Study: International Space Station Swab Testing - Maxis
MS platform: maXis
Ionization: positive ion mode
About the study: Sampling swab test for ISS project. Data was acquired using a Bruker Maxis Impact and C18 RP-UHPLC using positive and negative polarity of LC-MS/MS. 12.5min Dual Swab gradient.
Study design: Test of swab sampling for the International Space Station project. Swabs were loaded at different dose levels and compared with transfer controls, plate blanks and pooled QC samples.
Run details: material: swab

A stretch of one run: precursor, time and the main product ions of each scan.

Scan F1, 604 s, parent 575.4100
[573.4162,45]
[563.3750,22]
[505.3330,49]
[447.2908,50]
[389.2514,65]
[175.1332,69]
[166.1280,33]
[157.1222,45]
[137.1062,37]
[117.0915,100]
[115.0766,76]
[108.0864,78]
[99.0818,43]
[87.0454,41]

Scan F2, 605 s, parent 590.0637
[590.0635,100]
[563.3779,1]
[505.3347,1]
[467.3122,1]
[447.2948,1]
[438.2866,1]
[409.2645,1]
[389.2501,2]
[331.2089,1]
[313.1986,1]
[117.0911,1]

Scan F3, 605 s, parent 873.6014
[873.6012,100]
[795.5436,1]
[737.5019,1]
[679.4578,1]
[621.4188,1]
[563.3757,1]
[505.3376,1]
[447.2924,1]
[389.2495,1]
[233.1738,1]
[186.1223,1]
[175.1330,1]
[157.1034,1]
[117.0915,1]

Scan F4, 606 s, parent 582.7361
[505.3351,54]
[467.3081,51]
[447.2931,93]
[445.2774,35]
[438.7890,36]
[438.2864,54]
[409.2663,68]
[389.2507,100]
[380.7505,49]
[380.2450,52]
[331.2102,36]
[313.2008,37]
[175.1327,45]
[117.0912,55]

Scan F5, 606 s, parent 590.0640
[590.0630,100]
[563.3830,1]
[505.3362,1]
[496.8352,1]
[447.2944,1]
[438.2927,1]
[409.2668,1]
[389.2503,1]
[380.2462,1]
[371.2393,1]
[331.2064,1]
[313.1976,1]
[175.1329,1]
[117.0914,1]

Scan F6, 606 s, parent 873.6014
[873.6001,100]
[853.5824,1]
[795.5427,1]
[737.5010,1]
[679.4604,1]
[622.4219,1]
[621.4188,1]
[563.3749,1]
[505.3343,1]
[447.2914,1]
[389.2487,1]
[186.1231,1]
[175.1328,1]
[117.0917,1]

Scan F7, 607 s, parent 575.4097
[563.3774,47]
[505.3344,66]
[447.2909,78]
[389.2505,67]
[331.2082,26]
[175.1319,48]
[166.1285,31]
[157.1228,60]
[137.1079,39]
[117.0923,88]
[115.0752,49]
[108.0860,100]
[99.0803,46]
[87.0449,55]

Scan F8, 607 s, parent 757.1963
[583.3927,40]
[554.3706,41]
[525.3474,59]
[496.8345,45]
[496.3307,88]
[467.8122,43]
[467.3071,96]
[447.2923,54]
[438.2860,91]
[409.2677,100]
[389.2484,56]
[380.2474,61]
[186.1251,45]
[117.0911,40]

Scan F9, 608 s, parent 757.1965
[554.3718,55]
[525.3474,58]
[505.3334,34]
[496.3295,79]
[467.8103,38]
[467.3075,100]
[447.2915,46]
[438.7878,36]
[438.2863,87]
[409.7683,36]
[409.2654,88]
[389.2514,53]
[380.2446,45]
[117.0919,45]

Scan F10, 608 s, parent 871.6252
[795.5459,54]
[737.4995,71]
[679.4590,100]
[622.4235,35]
[621.4168,87]
[563.3738,81]
[506.3380,35]
[505.3331,98]
[447.2923,93]
[389.2530,60]
[186.1241,61]
[175.1341,83]
[157.1027,45]
[117.0916,70]

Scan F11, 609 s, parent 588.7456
[563.3748,42]
[558.0132,47]
[505.3337,62]
[467.3129,26]
[448.2934,26]
[447.2893,100]
[438.2872,45]
[409.2662,50]
[389.2489,91]
[380.2446,27]
[331.2074,25]
[233.1797,26]
[175.1333,42]
[117.0906,64]

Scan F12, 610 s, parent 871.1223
[853.5818,63]
[795.5388,62]
[738.4968,46]
[737.5010,87]
[679.4623,95]
[621.4158,78]
[563.3754,96]
[505.3340,93]
[447.2914,86]
[389.2492,72]
[233.1747,56]
[175.1329,70]
[157.1205,49]
[117.0915,100]

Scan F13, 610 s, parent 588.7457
[586.0437,23]
[563.3765,54]
[558.0118,44]
[506.3407,27]
[505.3325,48]
[447.2923,100]
[438.2839,50]
[409.2627,22]
[400.2577,28]
[389.2490,41]
[331.2086,36]
[313.1975,22]
[175.1316,24]
[117.0908,23]

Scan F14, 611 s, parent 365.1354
[365.1342,100]
[363.1703,8]
[284.2959,7]
[243.0986,11]
[235.1326,4]
[189.1305,4]
[181.0879,4]
[152.9980,4]
[134.9872,4]
[121.0628,5]

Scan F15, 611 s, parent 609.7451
[609.7447,100]
[607.4478,2]
[563.3783,1]
[505.3293,2]
[447.2945,2]
[438.2836,1]
[423.3697,1]
[409.2640,2]
[389.2469,3]
[355.0695,1]
[331.2133,1]
[186.1237,1]
[175.1356,1]
[117.0889,1]

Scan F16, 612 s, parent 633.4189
[633.4183,100]
[631.4479,7]
[577.3579,3]
[563.3729,3]
[505.3453,4]
[461.2727,3]
[448.2896,3]
[445.2761,3]
[403.2261,4]
[389.2473,3]
[345.1847,8]
[331.2065,4]
[287.1430,4]
[273.1686,3]

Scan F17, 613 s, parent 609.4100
[609.4108,100]
[606.4343,1]
[563.3784,1]
[525.3510,1]
[505.3341,1]
[447.2905,2]
[438.2848,1]
[411.3596,1]
[409.2642,2]
[389.2511,3]
[371.2380,1]
[313.1994,1]
[117.0920,1]
[115.0768,1]

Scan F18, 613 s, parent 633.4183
[633.4155,100]
[631.4647,5]
[563.3856,4]
[505.3342,6]
[503.3208,4]
[496.3303,5]
[447.2899,4]
[445.2756,4]
[403.2336,5]
[389.2503,3]
[347.2134,3]
[345.1880,4]
[331.2107,6]
[287.1481,5]

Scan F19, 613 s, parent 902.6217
[902.6198,100]
[874.6020,1]
[873.6055,1]
[853.5800,2]
[795.5461,2]
[737.5054,2]
[680.4646,1]
[679.4625,2]
[621.4160,1]
[563.3716,2]
[505.3335,1]
[447.2943,2]
[175.1323,1]
[117.0926,2]

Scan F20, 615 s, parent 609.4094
[609.4095,100]
[563.3741,1]
[505.3343,2]
[496.3339,1]
[448.2914,1]
[447.2917,2]
[438.7880,1]
[438.2848,1]
[411.3619,1]
[409.2646,1]
[389.2498,2]
[380.2438,1]
[371.2353,1]
[117.0907,1]

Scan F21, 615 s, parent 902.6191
[902.6185,100]
[853.5855,1]
[795.5464,2]
[737.4974,2]
[679.4573,2]
[621.4160,2]
[563.3699,1]
[505.3354,1]
[447.2931,2]
[389.2505,1]
[186.1236,2]
[175.1317,1]
[157.1219,1]
[117.0901,2]

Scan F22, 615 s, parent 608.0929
[605.4196,39]
[563.3729,44]
[505.3287,76]
[496.8240,34]
[496.3282,30]
[467.3069,43]
[447.2901,100]
[438.2852,46]
[409.2674,47]
[389.2489,71]
[380.2421,37]
[313.1996,31]
[175.1322,49]
[117.0914,44]

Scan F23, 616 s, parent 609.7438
[609.7436,100]
[563.3762,2]
[505.3305,1]
[496.3264,1]
[467.3020,1]
[447.2908,2]
[438.2874,1]
[411.3615,1]
[409.2655,1]
[389.2513,2]
[380.2443,1]
[186.1221,1]
[175.1326,1]
[117.0907,1]

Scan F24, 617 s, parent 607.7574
[563.3723,67]
[554.3664,31]
[505.3310,67]
[496.3266,37]
[467.3084,43]
[447.2912,100]
[438.7871,29]
[438.2850,48]
[409.2682,28]
[389.2503,92]
[380.2450,43]
[371.2385,31]
[313.1968,43]
[117.0906,41]

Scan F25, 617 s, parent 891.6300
[888.5994,72]
[888.0961,97]
[853.5848,46]
[795.5411,57]
[737.5004,68]
[679.4589,52]
[621.4150,70]
[563.3771,57]
[505.3319,82]
[447.2903,86]
[389.2490,67]
[233.1742,49]
[175.1322,89]
[117.0920,100]

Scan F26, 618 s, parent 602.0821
[563.3705,36]
[505.3314,48]
[496.3277,54]
[467.3056,57]
[447.2923,100]
[438.7888,36]
[438.2843,83]
[409.7653,45]
[409.2654,67]
[389.2515,73]
[380.2434,59]
[313.1982,35]
[175.1318,38]
[117.0917,47]

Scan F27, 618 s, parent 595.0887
[563.3749,27]
[505.3324,47]
[447.2927,65]
[389.2497,61]
[233.1728,41]
[175.1319,49]
[166.1280,25]
[157.1219,46]
[137.1073,39]
[117.0910,76]
[115.0746,25]
[108.0860,100]
[99.0810,34]
[87.0451,52]

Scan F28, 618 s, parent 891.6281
[888.6016,57]
[888.0994,100]
[795.5391,50]
[737.4986,44]
[679.4579,62]
[621.4153,50]
[563.3738,46]
[505.3323,58]
[447.2908,71]
[389.2497,63]
[233.1735,36]
[186.1233,47]
[175.1322,86]
[117.0917,66]

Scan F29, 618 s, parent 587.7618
[586.0397,30]
[558.0184,48]
[333.1992,22]
[305.1693,16]
[291.2113,21]
[209.1162,27]
[175.1323,62]
[157.1221,50]
[117.0909,100]
[115.0755,31]
[108.0861,25]
[99.0805,45]
[97.0648,16]
[87.0448,48]

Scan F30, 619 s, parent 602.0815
[563.3737,39]
[525.3474,34]
[505.3318,62]
[496.3262,43]
[467.3055,48]
[447.2892,100]
[438.2857,76]
[409.2654,70]
[389.2484,93]
[380.2430,50]
[351.2238,47]
[313.1973,34]
[175.1318,60]
[117.0912,73]

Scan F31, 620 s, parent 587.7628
[586.0444,41]
[558.0131,91]
[475.9972,22]
[233.1747,19]
[195.1006,18]
[175.1303,62]
[159.1175,16]
[157.1209,31]
[117.0911,100]
[115.0769,43]
[108.0845,36]
[99.0798,29]
[87.0455,52]
[79.0668,18]

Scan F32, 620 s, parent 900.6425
[853.5764,47]
[795.5388,43]
[737.4982,62]
[679.4596,88]
[621.4143,77]
[563.3728,77]
[505.3326,70]
[447.2885,64]
[389.2486,47]
[331.2093,41]
[215.1442,40]
[175.1314,55]
[157.1210,43]
[117.0916,100]

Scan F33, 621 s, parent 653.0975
[653.0967,100]
[563.3690,4]
[532.3428,3]
[503.3207,4]
[474.7991,4]
[474.2998,4]
[447.2836,5]
[389.2582,4]
[345.1907,5]
[338.1047,14]
[337.1023,65]
[278.2438,4]
[273.1641,5]
[117.0911,6]

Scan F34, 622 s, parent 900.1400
[853.5803,64]
[795.5387,55]
[737.4949,78]
[679.4597,100]
[621.4111,69]
[563.3759,91]
[505.3336,69]
[447.2920,65]
[389.2508,61]
[233.1725,55]
[186.1238,95]
[175.1326,63]
[157.1201,48]
[117.0904,83]

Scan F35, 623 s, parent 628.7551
[628.7542,100]
[625.4990,2]
[621.4229,2]
[549.4532,2]
[505.3316,4]
[496.3228,2]
[467.8046,2]
[467.3065,2]
[447.2855,2]
[438.2757,2]
[409.2650,2]
[389.2513,3]
[331.2071,2]
[117.0901,2]

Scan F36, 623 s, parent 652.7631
[652.7610,100]
[649.4450,3]
[563.3698,3]
[505.3358,5]
[503.3202,5]
[461.2693,3]
[438.2756,3]
[416.7538,3]
[403.2277,4]
[389.2467,4]
[345.1887,5]
[338.1084,12]
[337.1022,57]
[117.0922,3]

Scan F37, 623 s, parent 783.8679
[783.8665,100]
[764.5204,4]
[764.1863,4]
[737.4998,4]
[679.4445,3]
[554.3693,4]
[525.3494,3]
[496.8245,4]
[496.3244,5]
[467.3072,6]
[447.2898,3]
[438.2819,4]
[409.2576,5]
[342.2189,3]

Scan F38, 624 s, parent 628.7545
[628.7543,100]
[626.5023,1]
[625.4891,1]
[621.4080,2]
[563.3725,1]
[505.3295,2]
[447.2888,3]
[438.2828,2]
[409.7643,1]
[409.2601,2]
[389.2499,2]
[380.2467,1]
[351.2216,2]
[117.0917,2]

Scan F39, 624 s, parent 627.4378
[625.5002,32]
[624.0301,100]
[621.4155,27]
[563.3746,29]
[525.3477,16]
[505.3312,27]
[496.3310,25]
[467.3041,28]
[447.2905,38]
[438.2841,25]
[409.2657,25]
[389.2501,34]
[313.1979,18]
[175.1319,18]

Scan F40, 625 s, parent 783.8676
[783.8669,100]
[737.5051,4]
[612.4152,3]
[583.8926,3]
[554.3633,4]
[525.3495,4]
[496.3306,5]
[447.2875,4]
[438.7866,3]
[438.2859,4]
[409.2654,3]
[389.2466,4]
[380.2416,4]
[117.0905,3]

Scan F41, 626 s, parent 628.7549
[628.7546,100]
[625.4929,2]
[621.4162,3]
[563.3714,2]
[525.3458,1]
[505.3323,2]
[496.3293,1]
[467.3072,1]
[447.2930,3]
[438.2849,2]
[409.2647,1]
[389.2489,3]
[380.2419,2]
[117.0893,1]

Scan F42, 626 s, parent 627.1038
[625.4968,46]
[624.0324,100]
[621.4151,55]
[563.3758,50]
[505.3300,68]
[496.3302,36]
[467.3059,43]
[447.2884,59]
[438.2850,48]
[409.2644,38]
[389.2491,54]
[313.1985,35]
[175.1315,31]
[117.0913,34]

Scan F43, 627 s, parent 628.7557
[628.7555,100]
[622.4223,1]
[621.4144,2]
[563.3740,3]
[505.3317,3]
[496.3253,1]
[467.3074,1]
[447.2921,3]
[438.7867,1]
[438.2854,1]
[409.2638,2]
[389.2482,2]
[313.1986,1]
[117.0914,1]

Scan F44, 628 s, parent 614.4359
[563.3710,49]
[505.3290,38]
[447.2931,46]
[389.2489,52]
[331.2071,23]
[233.1740,48]
[175.1315,51]
[166.1260,26]
[157.1205,42]
[117.0910,100]
[115.0753,30]
[108.0860,75]
[99.0812,36]
[87.0455,37]

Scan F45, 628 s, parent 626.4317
[624.0295,23]
[623.0274,100]
[621.4140,23]
[563.3747,17]
[541.0079,11]
[505.3308,21]
[496.3258,11]
[467.3073,14]
[447.2924,28]
[438.2836,17]
[409.2648,15]
[389.2479,23]
[380.2442,15]
[117.0907,11]

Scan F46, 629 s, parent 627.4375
[624.0330,51]
[621.4162,96]
[563.3735,71]
[505.3334,79]
[496.3285,32]
[467.3064,59]
[447.2898,97]
[438.2852,60]
[409.2631,60]
[389.2477,100]
[380.2421,43]
[313.1983,42]
[175.1315,32]
[117.0907,41]

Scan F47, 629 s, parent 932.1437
[932.1400,100]
[930.6312,6]
[853.5858,2]
[796.5461,2]
[795.5405,2]
[737.4960,2]
[679.4507,2]
[621.4095,2]
[563.3745,2]
[505.3320,2]
[447.2896,3]
[175.1306,2]
[117.0905,2]
[115.0742,2]

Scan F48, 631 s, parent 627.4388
[624.0315,43]
[622.4210,34]
[621.4144,81]
[563.3744,79]
[505.3312,83]
[496.3244,36]
[467.3068,52]
[447.2902,100]
[438.2865,63]
[409.2653,63]
[389.2483,95]
[380.2442,45]
[313.1984,36]
[117.0912,48]

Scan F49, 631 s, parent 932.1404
[932.1409,100]
[930.6312,5]
[853.5746,2]
[795.5331,2]
[737.4980,2]
[679.4537,3]
[563.3718,2]
[505.3283,3]
[447.2908,2]
[389.2501,2]
[186.1238,3]
[175.1322,3]
[157.1223,2]
[117.0909,2]

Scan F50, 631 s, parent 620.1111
[558.0146,34]
[540.0037,100]
[505.3322,12]
[477.9878,34]
[475.9916,19]
[467.3057,17]
[455.9860,16]
[447.2898,19]
[438.2855,16]
[415.9694,12]
[413.9736,12]
[409.2627,17]
[393.9691,22]
[389.2485,18]

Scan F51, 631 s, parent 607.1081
[605.4164,38]
[604.4453,20]
[603.4692,14]
[351.2152,17]
[337.0999,34]
[233.1756,15]
[175.1348,66]
[157.1234,27]
[117.0918,100]
[115.0765,39]
[108.0858,13]
[99.0802,19]
[87.0450,26]
[81.0722,13]

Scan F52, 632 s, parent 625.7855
[624.0297,20]
[623.0280,100]
[622.0256,37]
[621.4171,19]
[563.3737,17]
[541.0051,12]
[505.3318,22]
[467.3061,13]
[447.2890,26]
[438.2846,17]
[409.2635,16]
[389.2489,22]
[380.2445,14]
[117.0904,12]

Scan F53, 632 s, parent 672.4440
[672.4429,100]
[532.3315,5]
[496.8257,5]
[467.3076,5]
[461.2673,4]
[447.2821,3]
[445.2706,4]
[389.2448,7]
[387.2316,3]
[345.1915,5]
[331.2106,3]
[309.1939,3]
[287.1444,4]
[117.0900,4]

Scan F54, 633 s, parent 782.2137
[679.4598,89]
[621.4014,45]
[583.3934,48]
[554.3656,82]
[525.3491,72]
[496.3248,85]
[467.8098,67]
[467.3067,65]
[447.2908,77]
[438.2814,100]
[409.2645,89]
[389.2493,53]
[186.1250,45]
[117.0900,52]

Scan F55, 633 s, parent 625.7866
[624.0297,17]
[623.0280,100]
[622.0256,37]
[621.4165,17]
[563.3744,16]
[505.3318,18]
[496.3276,10]
[467.3057,12]
[447.2902,24]
[438.2838,15]
[409.2648,17]
[389.2492,23]
[175.1322,10]
[117.0908,12]

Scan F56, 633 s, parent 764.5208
[764.5194,100]
[737.5008,7]
[621.4083,5]
[554.3721,4]
[525.3464,4]
[505.3268,5]
[438.2920,5]
[409.2677,8]
[380.2416,4]
[302.2115,4]
[233.1743,6]
[175.1308,7]
[157.1223,6]
[117.0918,8]

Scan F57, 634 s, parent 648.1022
[648.1021,100]
[646.4724,3]
[645.4631,5]
[628.7550,5]
[621.4170,3]
[563.3751,3]
[447.2931,6]
[438.2862,3]
[409.2614,3]
[389.2429,3]
[338.1081,4]
[337.1017,26]
[117.0904,3]
[115.0736,3]

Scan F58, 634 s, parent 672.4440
[672.4447,100]
[635.3897,3]
[621.4175,3]
[561.3599,3]
[532.3403,2]
[505.3294,4]
[503.3144,3]
[467.3117,3]
[447.2926,3]
[409.2608,3]
[389.2480,3]
[333.1635,2]
[331.2121,3]
[287.1465,3]

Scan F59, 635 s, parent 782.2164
[737.4975,66]
[621.4150,67]
[525.3449,56]
[496.8272,56]
[496.3288,64]
[467.3065,100]
[447.2901,54]
[438.2826,83]
[409.7650,59]
[409.2645,85]
[380.2453,75]
[313.1948,64]
[175.1330,66]
[117.0910,54]

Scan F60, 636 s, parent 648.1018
[648.1015,100]
[645.4727,2]
[621.4116,2]
[563.3755,2]
[505.3332,3]
[467.3073,2]
[447.2882,3]
[445.2759,2]
[438.2855,2]
[409.7647,1]
[389.2474,3]
[380.2447,2]
[337.1024,10]
[117.0905,2]

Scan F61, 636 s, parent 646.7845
[622.4188,48]
[621.4153,90]
[563.3730,80]
[505.3317,62]
[496.8319,47]
[467.3058,76]
[447.2936,100]
[438.2865,86]
[409.2617,76]
[389.2496,83]
[351.2198,71]
[337.1026,78]
[233.1735,46]
[175.1309,61]

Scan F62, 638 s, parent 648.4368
[648.4365,100]
[621.4153,2]
[563.3761,2]
[505.3339,2]
[496.3275,1]
[467.3069,1]
[447.2909,3]
[438.2876,1]
[409.2638,2]
[389.2480,2]
[380.2410,2]
[351.2240,1]
[337.1035,3]
[117.0905,2]

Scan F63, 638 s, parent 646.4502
[621.4139,80]
[563.3693,79]
[525.3465,36]
[505.3336,59]
[496.3263,39]
[467.3022,47]
[447.2903,100]
[438.2850,63]
[409.2656,64]
[389.2462,79]
[380.2447,49]
[313.1956,36]
[175.1330,35]
[117.0905,35]

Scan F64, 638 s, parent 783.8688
[783.8675,100]
[679.4540,3]
[583.3929,2]
[554.3666,3]
[525.3459,4]
[496.3283,3]
[467.8059,3]
[467.3047,4]
[447.2910,2]
[438.7844,2]
[438.2847,4]
[409.2632,2]
[389.2515,3]
[117.0908,3]

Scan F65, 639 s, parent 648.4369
[648.4371,100]
[621.4151,2]
[563.3713,2]
[505.3353,2]
[496.8284,1]
[496.3270,2]
[467.8082,1]
[467.3060,2]
[447.2909,3]
[438.2848,2]
[409.2653,2]
[389.2498,2]
[380.2462,1]
[337.1033,2]

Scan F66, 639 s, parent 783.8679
[783.8678,100]
[679.4486,2]
[554.3657,2]
[525.3489,4]
[496.8250,3]
[496.3246,3]
[467.3080,3]
[447.2857,2]
[438.2884,3]
[409.7643,2]
[409.2665,5]
[389.2479,3]
[380.2425,3]
[186.1233,2]

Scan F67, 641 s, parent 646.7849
[621.4134,76]
[563.3751,65]
[525.3463,31]
[505.3315,65]
[496.3264,53]
[467.3062,58]
[447.2887,100]
[438.7871,35]
[438.2861,63]
[409.2645,63]
[389.2491,72]
[380.2456,59]
[175.1326,33]
[117.0907,38]

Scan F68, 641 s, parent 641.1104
[638.7553,46]
[638.4210,75]
[638.0851,64]
[505.3307,57]
[496.3278,74]
[467.3039,80]
[447.2899,97]
[438.7865,51]
[438.2863,100]
[409.7650,48]
[409.2659,90]
[389.2485,100]
[380.2430,76]
[117.0906,75]

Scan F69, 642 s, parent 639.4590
[525.3466,56]
[505.3331,61]
[496.3256,81]
[467.8090,60]
[467.3065,94]
[447.2906,93]
[438.7863,52]
[438.2867,100]
[409.7660,54]
[409.2640,100]
[389.2485,97]
[380.2447,88]
[175.1315,55]
[117.0916,80]

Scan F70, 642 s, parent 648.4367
[648.4371,100]
[621.4147,2]
[563.3741,2]
[525.3474,1]
[505.3318,2]
[496.3282,1]
[467.3066,2]
[447.2894,2]
[438.2845,2]
[409.2639,2]
[389.2496,2]
[380.2430,1]
[337.1021,1]
[117.0913,1]

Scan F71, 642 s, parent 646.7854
[621.4146,80]
[563.3729,71]
[505.3320,87]
[496.3264,56]
[467.8091,48]
[467.3057,74]
[447.2894,100]
[438.7873,46]
[438.2840,76]
[409.2639,84]
[389.2488,88]
[380.2423,60]
[313.1964,43]
[117.0912,42]

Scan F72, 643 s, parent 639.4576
[525.3458,46]
[505.3321,53]
[496.3266,57]
[467.8082,44]
[467.3061,83]
[447.2906,86]
[438.7875,47]
[438.2863,100]
[409.7671,46]
[409.2647,86]
[389.2484,74]
[380.2443,80]
[351.2219,46]
[117.0906,65]

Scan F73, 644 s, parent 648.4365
[648.4365,100]
[621.4136,1]
[563.3729,1]
[525.3469,1]
[505.3326,2]
[496.3269,1]
[467.3062,1]
[447.2919,2]
[438.2859,2]
[409.7654,1]
[409.2644,1]
[389.2486,1]
[380.2427,1]
[117.0905,1]

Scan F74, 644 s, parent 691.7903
[691.7899,100]
[648.4288,3]
[648.0959,3]
[590.3727,2]
[532.3443,2]
[505.3224,2]
[496.3238,2]
[467.3015,3]
[445.2723,3]
[403.2253,2]
[389.2433,3]
[387.2342,2]
[345.1843,2]
[331.2140,2]

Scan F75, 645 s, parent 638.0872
[638.0861,43]
[563.3756,43]
[525.3453,47]
[505.3308,47]
[496.3258,63]
[467.3054,90]
[447.2902,81]
[438.7863,39]
[438.2852,100]
[409.2634,86]
[389.2482,79]
[380.2430,71]
[175.1313,41]
[117.0907,41]

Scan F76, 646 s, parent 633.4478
[621.4171,27]
[563.3730,58]
[505.3293,54]
[447.2874,53]
[389.2494,45]
[233.1725,45]
[175.1311,65]
[157.1214,47]
[137.1066,37]
[117.0905,67]
[115.0754,37]
[108.0859,100]
[99.0788,42]
[87.0449,51]

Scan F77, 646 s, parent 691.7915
[691.7897,100]
[648.7762,2]
[648.0986,3]
[635.3977,2]
[577.3496,2]
[561.3608,2]
[496.8233,2]
[474.2935,3]
[447.2905,4]
[438.2808,2]
[389.2478,2]
[380.2457,2]
[345.1831,4]
[287.1435,3]

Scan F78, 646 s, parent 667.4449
[667.4488,100]
[649.1043,4]
[648.7709,10]
[648.4360,21]
[648.0997,18]
[467.3010,3]
[447.2901,2]
[438.2835,3]
[409.2657,4]
[389.2465,3]
[380.2422,2]
[351.2260,2]
[261.1338,2]
[174.0710,2]

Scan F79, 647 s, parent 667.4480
[667.4486,100]
[649.1006,3]
[648.7696,5]
[648.4362,12]
[648.1019,13]
[525.3461,2]
[505.3257,2]
[496.8244,2]
[496.3248,2]
[467.3100,2]
[447.2897,3]
[438.2891,2]
[389.2482,2]
[380.2428,2]

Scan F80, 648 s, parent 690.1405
[687.4988,49]
[667.4515,46]
[648.1038,81]
[621.4160,46]
[561.3600,47]
[503.3165,50]
[496.3219,46]
[474.7941,59]
[474.2922,52]
[409.2667,48]
[403.2307,84]
[389.2489,56]
[345.1893,100]
[287.1431,52]

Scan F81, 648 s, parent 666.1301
[663.4617,55]
[648.7733,52]
[648.4374,79]
[648.1012,100]
[621.4162,40]
[505.3306,31]
[447.2882,34]
[438.2886,34]
[409.2657,62]
[408.2552,28]
[389.2479,52]
[380.2415,24]
[313.1957,24]
[117.0911,35]

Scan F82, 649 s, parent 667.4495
[667.4483,100]
[648.7729,3]
[648.4357,6]
[648.1019,5]
[621.4183,2]
[505.3331,2]
[467.3041,1]
[447.2898,2]
[445.2740,1]
[438.2847,2]
[409.2631,2]
[389.2509,2]
[380.2467,2]
[371.2372,1]

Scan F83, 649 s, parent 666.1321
[648.7745,61]
[648.4376,100]
[648.1019,98]
[621.4140,44]
[563.3785,65]
[505.3309,50]
[467.3053,54]
[447.2904,94]
[438.2815,53]
[409.2688,58]
[389.2475,67]
[380.2434,52]
[175.1314,41]
[117.0907,49]

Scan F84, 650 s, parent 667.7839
[667.7842,100]
[648.7730,1]
[648.4380,2]
[648.1020,2]
[621.4139,1]
[563.3725,1]
[505.3326,2]
[496.3260,1]
[467.3064,2]
[447.2910,3]
[438.2847,2]
[409.2654,2]
[389.2460,2]
[380.2436,1]

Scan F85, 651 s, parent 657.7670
[657.7662,100]
[525.3450,14]
[505.3332,16]
[496.3262,21]
[467.3067,31]
[466.2981,13]
[447.2900,25]
[438.2838,24]
[409.2627,21]
[389.2465,22]
[380.2452,13]
[351.2213,12]
[175.1312,16]
[117.0913,19]

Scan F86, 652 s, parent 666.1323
[621.4189,77]
[563.3737,67]
[505.3316,78]
[496.3266,73]
[467.8068,45]
[467.3076,95]
[447.2891,100]
[438.2854,57]
[409.7695,50]
[409.2647,74]
[389.2491,71]
[380.2448,68]
[186.1233,43]
[117.0915,47]

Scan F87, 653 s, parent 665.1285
[621.4163,73]
[563.3723,61]
[525.3503,49]
[505.3299,69]
[496.8281,35]
[496.3284,60]
[467.8075,49]
[467.3055,76]
[447.2903,100]
[438.2861,91]
[409.2643,86]
[389.2496,77]
[380.2435,45]
[117.0909,55]

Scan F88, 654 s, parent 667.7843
[667.7840,100]
[621.4161,1]
[563.3723,1]
[525.3469,1]
[505.3311,1]
[496.3254,1]
[467.3051,2]
[447.2902,2]
[438.2848,2]
[409.2639,2]
[389.2497,2]
[380.2424,1]
[351.2225,1]
[117.0904,1]

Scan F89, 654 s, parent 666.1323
[621.4148,65]
[563.3725,65]
[525.3468,45]
[505.3309,72]
[496.3257,59]
[467.3055,69]
[447.2889,100]
[438.7866,49]
[438.2855,98]
[409.2638,76]
[389.2503,88]
[380.2436,74]
[175.1328,39]
[117.0911,40]

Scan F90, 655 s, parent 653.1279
[649.7703,38]
[649.4387,29]
[621.4128,23]
[563.3741,31]
[505.3300,22]
[447.2934,20]
[389.2512,26]
[338.1065,22]
[337.1014,100]
[233.1738,30]
[175.1327,26]
[117.0906,34]
[108.0852,30]
[87.0451,28]

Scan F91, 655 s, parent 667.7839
[667.7841,100]
[621.4155,1]
[563.3740,1]
[525.3462,1]
[505.3311,1]
[496.3272,1]
[467.3054,1]
[447.2903,1]
[438.7876,1]
[438.2869,1]
[409.2632,1]
[389.2491,1]
[380.2426,1]
[117.0909,1]
